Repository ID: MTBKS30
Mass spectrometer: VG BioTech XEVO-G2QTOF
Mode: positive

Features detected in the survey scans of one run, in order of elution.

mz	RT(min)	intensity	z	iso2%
158.003	4.63	3.9e2	-	-
836.290	4.63	3.8e2	-	-
542.254	4.63	2.7e2	-	-
665.383	4.63	2.4e2	-	-
647.271	4.63	2.3e2	-	-
608.296	4.63	1.6e2	-	-
495.207	4.63	1.3e2	-	-
589.275	4.64	3.0e2	-	-
339.103	4.64	2.7e2	-	-
645.247	4.64	2.5e2	-	-
646.256	4.67	2.2e2	-	-
647.283	4.67	1.9e2	-	-
779.268	4.67	1.7e2	-	-
547.209	4.69	5.0e2	-	-
590.278	4.69	4.6e2	-	-
595.213	4.69	3.0e2	-	-
1208.391	4.69	2.1e2	-	-
688.208	4.69	2.0e2	-	-
675.229	4.69	1.5e2	-	-
413.180	4.69	1.2e2	-	-
628.259	4.72	4.7e2	-	-
666.206	4.72	2.6e2	-	-
642.235	4.72	2.5e2	1	-
649.287	4.72	1.6e2	-	-
163.040	4.74	5.4e2	-	-
606.273	4.74	5.3e2	-	-
628.187	4.74	3.7e2	-	-
511.184	4.74	1.5e2	-	-
499.232	4.74	1.4e2	-	-
133.098	4.76	1.6e2	-	-
149.930	4.76	1.2e2	-	-
1294.402	4.80	3.6e2	-	-
604.245	4.80	2.1e2	-	-
558.255	4.80	2.1e2	-	-
822.305	4.80	1.8e2	1	-
122.026	4.80	1.3e2	-	-
635.247	4.82	4.8e2	-	-
632.231	4.82	2.5e2	-	-
171.994	4.82	2.0e2	-	-
648.274	4.84	3.4e2	-	-
